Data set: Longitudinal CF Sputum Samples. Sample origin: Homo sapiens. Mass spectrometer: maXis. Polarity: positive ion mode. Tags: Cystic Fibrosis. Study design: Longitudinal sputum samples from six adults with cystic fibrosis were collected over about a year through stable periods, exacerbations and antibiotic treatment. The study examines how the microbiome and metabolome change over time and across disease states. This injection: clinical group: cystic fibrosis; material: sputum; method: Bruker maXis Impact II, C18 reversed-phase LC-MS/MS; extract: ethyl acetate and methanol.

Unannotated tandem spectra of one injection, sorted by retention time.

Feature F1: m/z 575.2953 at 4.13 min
strong (>30%): 219.1497 120.0809 564.3073 247.1418
medium (5-30%): 417.2538 568.2950 273.1331 159.0890 361.1932 201.1248 476.2198 121.0827 334.1848 568.8011 230.0795 397.2122 218.1363 217.1404 220.1532 185.1697 390.2013 533.7726 547.6110 245.1294 276.1396 478.1381 147.0845 366.1913

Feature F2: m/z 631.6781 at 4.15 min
strong (>30%): 631.6831
medium (5-30%): 342.1248 110.0733 229.1639 205.0926 187.1047 575.7287 243.1323 539.6331 263.1409 362.2112 620.9437 278.1526 502.7267 188.0738 115.0904 564.2902 528.8463 628.8484 345.1460 557.7553 626.9778 104.0541 320.0765 407.2265 207.1303 255.1416 471.1928

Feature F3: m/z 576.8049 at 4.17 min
strong (>30%): 219.1490 120.0801 564.3118 247.1422
medium (5-30%): 576.8023 220.1529 565.3133 476.2126 329.1425 230.0783 288.2018 417.2416 343.1596 121.0832
weak (<5%): 248.1459 361.1873 451.2292 477.2139 129.1024 418.2463 561.3013 245.1271 397.2037 86.0977 362.2026 511.2536 344.1645 202.0831

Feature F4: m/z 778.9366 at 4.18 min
strong (>30%): 778.9369 213.1576 588.3431 553.2973 229.1582 342.2042
medium (5-30%): 441.2673 560.3491 185.1599 665.8574 525.3005 136.0753 458.2357 385.2534 302.1351 777.3885 776.0421 485.2103 489.2783 305.6888 672.8692 776.3809 496.3141 664.8781 549.8079 641.3793 558.7969 475.2638

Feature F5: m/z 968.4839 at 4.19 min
strong (>30%): 968.4903
medium (5-30%): 855.5164 965.4845 319.1883 738.1314 964.4517 187.1153 965.5585 848.0998 233.1540 964.1927 730.3987 861.8839 864.4218 650.8668 817.7808 893.3416 633.3424 645.3922 966.4966 116.0671 189.1223 964.8661 676.8580 815.6944 965.9326 929.4876 964.6603

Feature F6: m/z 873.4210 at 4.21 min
strong (>30%): 643.2561 501.1840 572.2216 388.0957 573.2210
medium (5-30%): 473.1870 756.3408 502.1853 644.2460 373.2426 474.1827 757.3508 851.0990 278.1187 587.1708 767.7961 263.1348 742.3378 445.1584 371.1857 486.2430 130.0669 863.7646 113.0720 122.0244 630.7496 833.8949 406.2065

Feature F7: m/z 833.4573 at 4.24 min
strong (>30%): 665.3664 215.1365 584.8201 665.8616 831.9356 614.3501 486.2578 800.4319 831.4702
medium (5-30%): 585.3221 614.8396 833.4502 827.4515 801.4429 636.3470 487.2542 615.3410 666.3721 585.8180 238.1198 714.4026 697.3901 558.3137 785.4201 831.1523 741.3226 616.3487 635.3516

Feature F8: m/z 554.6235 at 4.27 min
strong (>30%): 230.0755 276.1347 165.1039 202.0820
medium (5-30%): 517.3165 389.2179 281.1103 120.0798 522.3040 343.1590 184.0663 231.0806 331.6551 201.1214 447.2702 433.2253 229.1510 279.1692 213.1608 187.1425 269.1222 456.7256 185.0555 157.0605 491.4906 518.3137 159.0778 344.1712

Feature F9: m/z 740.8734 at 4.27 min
strong (>30%): 740.8738
medium (5-30%): 347.1516 696.3461 219.1474 276.1172 696.8565 220.1484 229.1494 696.3947 288.2066 120.0801 589.2908 549.3905 219.0947 159.0852 604.3282 733.3760 732.3554 738.3434 441.9078 476.2130 261.1591 508.7501 380.2435 707.7888 733.1273 247.1474 388.1737

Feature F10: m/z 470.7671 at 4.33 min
strong (>30%): 197.1304 173.1266 312.1587 227.1706 254.1586 313.1616 195.1149 294.1441 103.0536 360.3707 462.2190 225.1257 442.1761 366.1903 379.2245 384.2130 174.1328 110.0702 363.1737 86.0953 345.1423 348.9777 259.0992 183.1556 211.1063 285.1567 316.1628 380.1284

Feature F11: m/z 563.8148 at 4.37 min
strong (>30%): 407.2262 173.1256 302.1755 397.2480 373.2443 197.1276 351.6974 425.2364 426.2429 136.0719 159.1039 329.0756 312.1524 387.2175 133.0304 159.0876 168.9878 127.1223 263.1353 287.0883 294.1407 380.6681 525.1122 442.7609 514.7396 461.1928 112.0895 86.0989

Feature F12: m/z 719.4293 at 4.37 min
strong (>30%): 472.2631 246.0877 359.1720 571.3220 719.4286 440.2846 572.3282 717.7704 717.4303
medium (5-30%): 341.2222 458.2438 651.7711 717.3869 228.1324 455.2263 247.0946 473.2769 229.1604 633.5555 711.0334 412.2602 427.2401 710.4207 633.3420 634.6846 560.7869 716.0036 159.1095

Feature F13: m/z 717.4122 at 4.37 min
strong (>30%): 472.2610 359.1711 571.3328 246.0909 572.3261 717.4093 444.2713 570.3690 473.2605 458.2666 543.3251
medium (5-30%): 554.3024 423.2622 715.3727 247.0930 471.2981 597.3778 455.2243 341.2222 509.6958 340.2604 399.2983 697.1328 388.8773 584.3282 714.5690 357.1880 360.2172

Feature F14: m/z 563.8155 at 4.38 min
strong (>30%): 173.1270 312.1551 407.2294 397.2407 351.6971 201.1189 254.1616 373.2325 159.0943 557.3093 86.0967
medium (5-30%): 302.1689 552.6505 110.0689 118.0822 185.1004 201.0857 352.2036 398.2434 112.0917 512.2003 267.1270 183.1485 538.6001 294.1686 555.9883 369.2428 160.1029

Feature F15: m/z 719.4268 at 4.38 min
strong (>30%): 359.1758 472.2563 571.3312 246.0907 458.2390 554.3007 229.1514 543.3285 572.3259 440.2825 719.4279 345.1559 473.2591
medium (5-30%): 444.2559 555.3042 360.1849 573.3312 570.3632 215.1431 361.1783 425.2581 166.0867 679.1224 717.7368 717.4078 458.2801 522.1545 488.6572

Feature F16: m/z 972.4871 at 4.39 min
strong (>30%): 643.2579 756.3429 572.2118 856.4124 644.2672 855.4046
medium (5-30%): 573.2130 388.0967 502.1904 501.1798 802.4100 936.4590 274.0866 231.1666 757.3386 586.3140 212.0991 359.1593 970.6616 327.2531 662.3716 742.3710 844.4456 355.2377 562.2742 736.9034 603.1644 845.6774

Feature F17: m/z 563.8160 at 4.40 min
strong (>30%): 312.1541 351.6998 302.1724 86.0974 397.2427 197.1270 294.1465 407.2271 225.1194 173.1242
medium (5-30%): 408.2369 120.0791 379.2388 159.0910 254.1615 401.2390 425.2380 284.1568 449.2402 373.2363 185.0900 313.1534 235.1398 352.1938 413.2381 237.1435 293.1580 380.2345

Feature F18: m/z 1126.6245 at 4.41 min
strong (>30%): 1126.6254
medium (5-30%): 604.3071 1033.1282 1026.4749
weak (<5%): 965.4441 274.1012 1032.7197 861.4078 1059.8916 1025.9324 969.8359 589.2684 175.0384 669.6426 631.3268 1032.9048 1104.0968 381.2395 126.0531 596.4694 736.6442 953.1949 947.5302 758.8439 373.1601 1124.2925 402.2211 167.0332

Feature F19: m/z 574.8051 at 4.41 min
strong (>30%): 574.8057
medium (5-30%): 525.2691 525.7830 86.0985 228.1757 547.5626 312.1499 254.1611 526.2665 199.1832 219.1567 482.7865 501.2457 573.2578 235.0964 469.0966
weak (<5%): 408.7539 560.2878 399.2446 213.1566 253.1188 554.2676 522.2527 129.1054 378.1896 401.6747 453.2683 237.1361

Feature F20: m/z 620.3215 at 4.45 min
strong (>30%): 207.1130 235.1060 620.3180
medium (5-30%): 564.3145 329.1476 334.1728 208.1154 120.0800 288.2078 554.7636 565.3082 230.0730 251.1455 159.0929 611.8027 503.7698 563.2434 185.1674 289.1523 236.1095 417.2472 136.0715 276.1265 540.0070 86.0982 503.2653 304.1354 412.6787

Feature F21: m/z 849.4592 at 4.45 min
strong (>30%): 849.4595
medium (5-30%): 574.2922 815.4728 807.9930 486.2437 687.3704 847.2130 811.1898 786.1984 575.2972 576.2931 677.5386 628.3651 784.3770 767.2543 626.2803 791.8954 187.1076 654.2811 443.2301 845.0621 847.1167 741.3899 823.8740 714.5591 603.3432 847.4183 469.2319

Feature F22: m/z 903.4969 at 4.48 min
strong (>30%): 903.4896
medium (5-30%): 477.2657 588.3458 589.3464 342.2042 441.2719 843.9761 633.3724 769.9342 634.3716 843.4370 560.3504 844.4337 770.4387 841.4318 849.1974 491.1998 490.2789 843.6203 705.1350 356.1775 288.2172
weak (<5%): 688.8483 347.1543 646.7526 489.2647 589.4168 762.9489

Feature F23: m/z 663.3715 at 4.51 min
strong (>30%): 173.1290
medium (5-30%): 201.1208 428.2868 288.1518 591.3494 174.1295 442.2705 587.3308 588.3191 231.1712 202.1231 120.0826 429.2952 332.1673 645.3518 136.0714 588.7886 169.0957 457.7437 383.2296 580.7839 636.3214 260.1954 212.0955 375.1742 147.1083 646.3541 579.7786

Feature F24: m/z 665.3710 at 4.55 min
strong (>30%): 173.1288 201.1220 428.2856
medium (5-30%): 591.3491 659.3667 288.1547 174.1288 86.0960 442.2623 645.3423 147.1136 659.0280 588.7901 622.3411 592.3528 136.0730 409.2544 332.1577 282.1805 660.0438 645.8423 458.2498 375.1644 277.1490 579.3172 429.3019 531.2877 665.3741

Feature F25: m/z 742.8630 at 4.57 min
strong (>30%): 742.8634 246.0923
medium (5-30%): 564.3147 333.1190 417.2477 733.8571 104.0531 734.8440 480.1905 288.2037 462.1755 734.3698 579.2568 677.3992 565.3207 551.2581 677.3292 452.1957 229.0614 448.2147 349.1494 435.1699 434.1839 235.1082
weak (<5%): 315.1119 463.1852 677.8229 611.3140

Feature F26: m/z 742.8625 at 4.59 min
strong (>30%): 742.8583 246.0899
medium (5-30%): 564.3094 333.1229 462.1805 315.1091 579.2569 435.1674 288.2001 480.1855 734.8478 417.2474 448.2130 734.3641 202.0862 104.0531 201.0659 733.8523 229.0640 677.8154 565.3170 677.3224 452.2017 580.2598 463.1642 677.4078 120.0790
weak (<5%): 436.1689

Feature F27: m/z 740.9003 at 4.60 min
strong (>30%): 246.0875 333.1226 104.0498 417.2430 733.8605 215.1438
medium (5-30%): 463.1684 480.2030 349.1589 564.3172 562.2390 448.2067 201.1265 677.3168 659.4199 725.8285 247.0894 734.3402 727.1307 334.1240 617.6848 615.7584 711.3700 678.0262 713.0687 730.2039 229.0645 159.0936

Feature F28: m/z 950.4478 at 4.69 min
strong (>30%): 950.4480
medium (5-30%): 612.3342 363.1497 948.4615 947.4785 761.2382 948.9460 671.8502 736.8251 204.0898 826.5926 193.1220 863.3994 364.1501 738.1153 760.3281 844.0497 888.8702 484.3064 704.3882 517.3287 931.8465 948.1265 721.3696 878.4274 714.9178 803.2269 909.1293

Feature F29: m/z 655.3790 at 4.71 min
strong (>30%): 442.2638 472.2592 571.3250 572.3315 246.0918 359.1756 325.1901 509.2731
medium (5-30%): 360.1740 458.2442 440.2887 443.2581 212.1046 427.2269 622.3472 425.2383 573.3273 345.1569 341.2179 526.2947 594.3605 473.2652 606.3594 199.1783 492.2366 555.2965 279.1718 104.0534

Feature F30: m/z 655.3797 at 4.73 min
strong (>30%): 359.1734 442.2642 571.3271 472.2586 246.0883 325.1855 443.2641
medium (5-30%): 509.2683 622.3576 572.3373 458.2440 212.1032 360.1761 427.2400 440.2910 228.1332 623.3678 231.1709 444.2720 543.3331 297.1892 473.2581 243.1328 510.2828 544.3364 341.2131 554.2942 326.1823

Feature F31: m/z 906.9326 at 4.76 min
strong (>30%): 906.9335
medium (5-30%): 276.1182 862.3977 480.1853 579.2614 769.8676 219.0992 903.1410 898.9165 188.0741 863.4097 267.1318 829.7435 448.7060 347.1532 877.4294 830.3862 460.2397 798.3803 880.6796 104.0524 441.2328 744.0239 745.4960 797.8813 745.3763
weak (<5%): 462.1745 464.1599

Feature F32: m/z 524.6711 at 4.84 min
strong (>30%): 160.0405 333.0933 106.0672
medium (5-30%): 259.0714 287.0782 114.0406 313.1579 415.3748 486.1143 351.1254 419.9399 389.1188 429.2260 320.1899 334.1165 479.2154 350.1130 409.8409 158.0571 296.1321 335.0971 101.0697 314.2053 201.0683 261.1007 215.0782 471.2195 174.0572

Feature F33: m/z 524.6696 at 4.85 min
strong (>30%): 160.0431 333.0922 106.0648
medium (5-30%): 114.0371 161.0452 334.0947 259.0664 173.0705 283.1174 279.1105 146.0601 381.1587 201.0662 368.9751 433.1930 395.4841 192.1169 383.1598 287.0816 409.9606 129.1036 203.0865 206.1578 192.0477 151.0825 160.1271 234.9690 226.0956

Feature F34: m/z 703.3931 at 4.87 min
strong (>30%): 243.1337 261.1458 86.0956 229.1551 185.1615 516.7803
medium (5-30%): 618.3474 230.1526 573.3224 375.2343 349.1447 227.1762 460.2404 374.2273 228.1362 132.1004 415.2077 245.1434 688.4138 413.2361 637.8665 573.8284 339.2822 671.9913 226.1214 703.3870 689.3044 120.0808

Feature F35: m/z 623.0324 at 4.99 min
strong (>30%): 623.0306 540.0030 477.9909
medium (5-30%): 558.0123 288.9919 475.9912 129.1039 329.9581 542.3347 152.0610 393.9629 362.3769 266.9508 351.9564 269.9966 331.9525 216.1454 299.9590 266.9199 293.0939 357.1723 524.6779 413.9869 290.9528 211.1035 428.2715 110.0684 402.2682

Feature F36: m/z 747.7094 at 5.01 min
strong (>30%): 747.7094 246.0906
medium (5-30%): 333.1204 742.0344 435.1736 742.3774 741.6977 741.3672 218.0945 605.5436 703.3688 660.3472 202.0823 104.0527 480.1892 229.0625 462.1844 207.1110 579.2563 586.8160 452.2021 666.0135 201.0673 704.3648 606.5543 247.0880 659.6671 446.2651

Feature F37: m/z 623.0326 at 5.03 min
strong (>30%): 623.0334 540.0067 477.9882
medium (5-30%): 564.3184 558.0168 171.1119 333.1222 204.9748 393.9709 331.9553 352.9372 470.2032 457.9923 215.1358 431.2340 260.1022 322.1777 415.9784 246.0883 329.1358 175.0869 202.0799 253.8121 469.4705 606.0880 452.8526 493.2131 343.1339

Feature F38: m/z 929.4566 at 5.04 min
strong (>30%): 929.4500
medium (5-30%): 564.3126 863.4100 373.1884 927.7277 288.1992 260.1070 742.8677
weak (<5%): 618.3007 906.4684 863.8986 570.9818 668.3471 927.2534 599.7134 799.3954 920.9434 828.4113 345.1955 127.0825 907.4872 417.2472 828.9214 229.1567 504.2602 705.3184 862.1172 801.8690

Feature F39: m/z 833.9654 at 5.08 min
strong (>30%): 833.9576 450.2368 775.4836 779.3642 322.1478 563.3217
medium (5-30%): 451.2415 519.2155 564.3260 662.3828 565.3226 666.2900 262.1199 831.2068 390.1801 746.8989 663.3714 575.5024 171.1077 780.3762 664.3978 788.6825 690.6782 705.9094 792.0297 631.9819 776.4934 229.1544

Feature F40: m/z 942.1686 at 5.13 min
strong (>30%): 204.0972 450.2464 928.9266 430.1597 297.1438 854.8229 920.2293 619.8311 775.4531 702.2517 563.3161 375.1551 861.3654 229.1536 309.1671 597.6632 733.8801 262.1138 709.3676 347.1654 414.2020 806.8981 451.2542 942.1621 898.2610 799.4404 283.1414 233.1471

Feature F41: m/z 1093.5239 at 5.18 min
strong (>30%): 1093.5262
medium (5-30%): 366.1329
weak (<5%): 167.0333 1056.9143 946.9448 1058.4819 138.0618 126.0550 854.3867 616.3353 1031.7510 1089.8774 1081.7921 1090.5059 266.1597 891.4900 1075.4534 337.1915 618.2639 385.2083 1046.0212 260.1158 831.5612 976.6459 1031.5160 935.4867 819.2736 867.5989

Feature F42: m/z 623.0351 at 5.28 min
strong (>30%): 623.0402 540.0112 477.9946
medium (5-30%): 558.0189 475.9857 136.0798 332.9478 393.9655 351.9598 169.1066 541.0038 289.9455 337.1036 352.9387 269.9390 393.6922 540.1855 310.1836 413.9735 352.2075 215.1517 413.1700 487.7556 453.7007 409.7563 461.1400 453.1346 559.0312

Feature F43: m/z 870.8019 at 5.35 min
strong (>30%): 373.1918 260.1063 203.0808 505.2381 345.1969 175.0862 124.0362 866.7612 865.7606 345.2586 779.7344
medium (5-30%): 819.4293 561.7982 778.7159 796.7183 255.1699 676.8992 261.1075 850.8924 861.4285 506.2123 203.1035 865.4115 388.2069 276.1541 471.2577 601.5074 762.8629

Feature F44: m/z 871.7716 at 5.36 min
strong (>30%): 871.7727 345.1957
medium (5-30%): 373.1867 476.2388 260.1059 504.2337 865.7641 203.0840 505.2205 374.1904 688.2911 302.1513 86.0953 667.2283 661.3909 866.6071 216.0955 234.1242 575.6203 769.3720
weak (<5%): 601.2466 175.0938 785.0645 128.0892 836.3779 857.2703 225.0667 636.7996

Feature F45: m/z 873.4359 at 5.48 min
strong (>30%): 871.7775 871.4346
medium (5-30%): 373.1917 345.1973 203.0830 175.0878 611.5277 476.2344 504.2303 870.7974 260.1012 871.1937 866.4149 242.1492 842.9624 852.3758 774.3945 866.1310 177.0939 804.7509 726.5309 833.7831 602.2726 853.0792 660.3628
weak (<5%): 863.3397 739.4953 199.1078

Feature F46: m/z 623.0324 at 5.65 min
strong (>30%): 623.0318 540.0033
medium (5-30%): 393.9726 463.9660 292.9227 455.9730 331.9548 415.9685 243.1360 541.0379 86.0989 417.7985 269.2054 454.1602 558.0197 559.2272 559.0137 312.0161 457.9819 475.9938 182.9680 353.9464 618.7095 220.0916 341.1542 402.1661 519.9936 119.0853

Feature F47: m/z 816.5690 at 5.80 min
strong (>30%): 184.0734 629.5534 208.0002 630.5531
medium (5-30%): 628.5421 631.5674 341.3010 632.5671 627.5305 605.5515 106.0458 289.2606 788.5928 185.0828 155.1836 633.5811 556.3179 628.4159 814.6912 592.5347 262.1558 376.2831 311.3053 504.2718 631.2272 203.1693 728.4106 216.1009

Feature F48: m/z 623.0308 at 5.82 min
strong (>30%): 540.0045 623.0382 558.0190
medium (5-30%): 477.9859 311.9539 229.9582 393.9657 136.0798 475.9964 337.0945 541.0108 252.2587 331.0072 435.7213 484.2398 502.8430 476.9991 390.2023 324.1509 426.3241 478.9954 506.9764 217.0786 493.6692 523.8788 467.0605 472.9260 415.9723

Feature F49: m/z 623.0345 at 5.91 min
strong (>30%): 623.0331 540.0051 477.9978 558.0263 455.9832
medium (5-30%): 393.9797 245.9418 204.9790 303.1900 236.1050 308.9367 97.0639 249.0338 290.9544 541.0203 131.1151 252.1557 136.0746 563.0084 285.9527 331.9502 474.2181 531.8360 219.1242 243.9511 476.0048 290.0074 334.9425

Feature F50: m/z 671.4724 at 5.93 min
strong (>30%): 186.1247 671.4690 129.1016
medium (5-30%): 566.4321 548.4106 453.3433 243.1482 187.1268 197.1658 567.4320 538.4395 404.2477 268.2215 435.3282 84.0978 138.0564 438.1976 312.1973 666.7082 130.1177 448.3026
weak (<5%): 299.2094 307.2485 116.9993 550.2867 436.3222 204.0903 530.4109

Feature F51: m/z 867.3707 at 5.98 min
strong (>30%): 453.1697 454.1715
medium (5-30%): 606.5518 455.1647 605.5525 603.5279
weak (<5%): 607.5590 451.2721 603.5733 149.0111 437.2046 631.9124 133.0982 287.1338 157.1254 666.5421 202.0921 865.8171 689.6922 726.4243 202.0773 569.7972 270.0720 313.1357 710.0583 641.3595 475.2079 213.1591
